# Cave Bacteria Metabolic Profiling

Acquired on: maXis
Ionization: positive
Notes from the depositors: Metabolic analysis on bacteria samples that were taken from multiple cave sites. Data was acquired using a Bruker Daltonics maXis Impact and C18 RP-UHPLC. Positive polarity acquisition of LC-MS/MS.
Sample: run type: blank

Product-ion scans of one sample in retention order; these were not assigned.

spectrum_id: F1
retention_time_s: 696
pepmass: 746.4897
peak_mz: [551.327, 607.390, 495.266, 663.452, 664.457, 552.326, 608.389, 439.203, 496.270, 665.459, 685.437, 609.397, 497.285, 84.045, 340.154, 701.394, 151.030, 495.356, 552.436, 709.385, 607.506, 611.341, 195.066, 361.353, 494.841, 556.039, 385.167, 343.221, 313.267, 86.094, 373.196, 296.919, 365.198, 555.159, 175.055, 189.000]
RelativeIntensity: [1000, 896, 755, 726, 433, 409, 395, 286, 241, 177, 174, 135, 131, 89, 83, 78, 77, 73, 71, 68, 66, 66, 65, 65, 65, 65, 64, 63, 62, 61, 60, 59, 59, 59, 57, 57]

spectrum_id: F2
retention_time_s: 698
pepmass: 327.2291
peak_mz: [327.229, 325.213, 261.893, 217.883, 251.909, 215.889, 263.887, 116.971, 117.960, 233.904, 244.877, 230.882, 256.892, 228.895, 210.881, 234.850, 192.867, 243.882, 220.868, 118.964, 213.886, 202.866, 125.967, 221.810, 156.005, 245.878, 229.071, 230.931, 174.868, 221.868, 116.954, 125.134, 141.070, 220.913, 231.070, 232.901]
RelativeIntensity: [1000, 168, 155, 118, 111, 104, 94, 94, 94, 72, 71, 67, 66, 66, 65, 63, 62, 61, 59, 55, 54, 51, 50, 48, 47, 47, 47, 46, 45, 45, 44, 43, 43, 43, 42, 42]

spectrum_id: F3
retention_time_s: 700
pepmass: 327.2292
peak_mz: [327.228, 233.901, 325.214, 126.971, 210.884, 115.964, 215.889, 243.881, 217.883, 230.864, 116.969, 229.896, 234.901, 245.880, 192.874, 228.893, 202.867, 261.898, 97.102, 263.891, 236.889, 220.868, 251.907, 128.963, 194.869, 216.879, 84.943, 117.960, 184.994, 186.880, 235.900, 256.912, 98.963, 109.063, 258.886, 325.304]
RelativeIntensity: [1000, 231, 202, 190, 175, 132, 121, 110, 107, 96, 92, 91, 89, 89, 87, 84, 78, 75, 74, 73, 72, 70, 68, 67, 60, 60, 60, 60, 59, 57, 56, 56, 56, 55, 55, 55]

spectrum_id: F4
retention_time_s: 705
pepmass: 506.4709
peak_mz: [506.470, 434.371, 437.184, 327.226, 435.377, 102.127, 284.979, 185.042, 339.184, 420.384, 212.087, 250.152, 325.214, 456.703, 503.287, 419.248, 190.024, 462.353, 503.425, 192.137, 381.164, 459.353, 246.228, 503.345, 195.141, 283.119, 372.958, 134.094, 185.164, 434.446, 468.296, 126.971, 268.949, 282.174, 135.102, 269.227]
RelativeIntensity: [1000, 246, 115, 94, 67, 64, 56, 53, 52, 52, 49, 49, 48, 48, 48, 47, 46, 46, 46, 45, 45, 44, 44, 44, 43, 41, 41, 40, 39, 39, 39, 39, 39, 39, 38, 38]

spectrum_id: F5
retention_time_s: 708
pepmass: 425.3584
peak_mz: [425.360, 199.031, 185.012, 167.037, 170.994, 203.020, 146.988, 158.996, 187.007, 189.006, 174.998, 198.996, 412.353, 169.056, 98.966, 165.022, 423.264, 140.988, 158.007, 190.007, 215.035, 259.089, 281.150, 139.986, 309.284, 238.090, 421.893, 341.194, 370.298, 82.072, 201.038, 205.131, 287.091, 198.064, 173.005, 187.977]
RelativeIntensity: [1000, 203, 164, 138, 133, 115, 112, 108, 108, 96, 93, 93, 93, 92, 91, 88, 88, 87, 86, 82, 82, 82, 82, 80, 80, 79, 79, 76, 76, 75, 75, 75, 75, 73, 71, 71]

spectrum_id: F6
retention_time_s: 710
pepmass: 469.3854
peak_mz: [469.384, 339.178, 185.012, 174.986, 466.531, 132.996, 223.099, 140.063, 202.990, 287.228, 365.172, 261.125, 349.326, 282.107, 378.127, 379.795, 171.001, 211.078, 217.040, 241.093, 387.199, 118.973, 257.122, 163.070, 168.023, 255.064, 341.176, 169.032, 298.109, 187.004, 184.888, 189.000, 385.171, 181.028, 213.038, 225.105]
RelativeIntensity: [1000, 74, 66, 63, 63, 52, 50, 49, 48, 48, 48, 47, 47, 45, 45, 45, 44, 44, 43, 43, 43, 42, 42, 41, 41, 40, 40, 39, 39, 39, 38, 38, 38, 37, 37, 37]

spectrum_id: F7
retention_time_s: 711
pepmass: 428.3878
peak_mz: [428.387, 426.359, 425.358, 171.031, 114.976, 183.085, 412.365, 172.994, 327.221, 293.215, 181.052, 133.001, 163.120, 187.016, 174.992, 250.098, 337.162, 191.000, 242.115, 95.089, 157.015, 168.036, 201.021, 231.058, 315.136, 342.181, 396.061, 176.998, 341.273, 187.054, 357.284, 214.022, 101.071, 192.997, 144.017, 153.023]
RelativeIntensity: [1000, 89, 79, 64, 60, 58, 58, 56, 54, 51, 51, 49, 49, 46, 45, 45, 45, 44, 43, 43, 43, 42, 42, 41, 41, 40, 40, 39, 39, 38, 38, 38, 37, 37, 36, 36]

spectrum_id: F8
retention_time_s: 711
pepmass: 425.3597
peak_mz: [425.360, 185.014, 176.988, 203.026, 187.004, 174.993, 231.072, 189.005, 343.182, 118.967, 255.080, 395.236, 217.016, 141.999, 146.013, 382.164, 207.089, 142.998, 131.000, 145.017, 167.012, 191.009, 313.151, 385.210, 259.019, 158.994, 180.990, 182.051, 133.997, 185.047, 239.036, 115.964, 175.966, 201.058, 225.093, 365.217]
RelativeIntensity: [1000, 209, 168, 163, 159, 144, 136, 123, 119, 118, 117, 114, 111, 107, 98, 96, 94, 92, 90, 90, 88, 88, 88, 87, 86, 84, 84, 84, 83, 83, 83, 81, 81, 81, 81, 81]

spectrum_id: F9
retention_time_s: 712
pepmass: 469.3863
peak_mz: [469.382, 170.994, 185.013, 467.555, 154.077, 452.140, 301.214, 187.008, 199.053, 134.032, 301.020, 189.009, 429.299, 175.107, 241.080, 234.052, 335.150, 193.000, 130.998, 201.035, 181.014, 287.201, 423.238, 403.098, 367.336, 466.535, 213.023, 467.272, 198.019, 421.171, 253.062, 350.311, 136.959, 334.321, 147.118, 244.186]
RelativeIntensity: [1000, 113, 101, 95, 92, 83, 81, 80, 78, 75, 75, 74, 71, 69, 68, 66, 66, 65, 64, 64, 63, 63, 63, 62, 60, 60, 59, 59, 57, 57, 56, 56, 55, 55, 54, 54]

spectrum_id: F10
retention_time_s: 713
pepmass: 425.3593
peak_mz: [425.360, 189.006, 343.190, 359.205, 130.998, 174.992, 187.005, 228.070, 116.983, 263.236, 128.988, 169.048, 157.019, 143.005, 156.952, 239.082, 160.998, 406.077, 99.967, 161.990, 176.990, 171.052, 361.073, 423.367, 126.962, 129.992, 145.066, 257.103, 378.239, 144.020, 213.081, 246.905, 155.040, 241.065, 173.016, 185.013]
RelativeIntensity: [1000, 147, 122, 120, 114, 110, 100, 95, 89, 88, 86, 86, 85, 84, 84, 82, 81, 79, 78, 78, 78, 77, 76, 76, 75, 75, 75, 75, 75, 73, 73, 73, 72, 72, 71, 71]

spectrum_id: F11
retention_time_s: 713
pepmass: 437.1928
peak_mz: [437.194, 201.023, 203.050, 213.050, 247.040, 321.187, 345.203, 301.078, 411.240, 245.078, 147.116, 184.986, 132.095, 170.994, 152.989, 154.999, 162.003, 179.001, 252.964, 187.007, 141.022, 158.966, 181.052, 389.196, 169.102, 180.029, 331.181, 434.396, 268.119, 327.135, 167.017, 196.992, 408.246, 203.140, 319.273, 255.010]
RelativeIntensity: [1000, 101, 99, 99, 99, 96, 96, 89, 89, 88, 85, 85, 83, 82, 81, 81, 78, 77, 77, 75, 74, 74, 74, 74, 73, 73, 71, 71, 70, 70, 68, 68, 68, 67, 67, 66]

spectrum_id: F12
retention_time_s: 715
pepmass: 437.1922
peak_mz: [437.193, 139.131, 435.242, 141.020, 394.038, 158.010, 435.216, 130.160, 321.142, 225.078, 140.063, 375.191, 145.997, 170.968, 193.102, 245.050, 311.248, 266.095, 312.153, 435.324, 118.964, 194.007, 215.062, 249.046, 301.213, 149.140, 158.973, 187.000, 242.292, 349.188, 201.004, 357.171, 141.998, 147.007, 184.983, 393.249]
RelativeIntensity: [1000, 138, 129, 126, 121, 102, 98, 95, 92, 90, 87, 87, 86, 86, 86, 86, 86, 84, 84, 84, 83, 83, 83, 83, 81, 80, 80, 80, 80, 80, 78, 78, 77, 77, 77, 77]
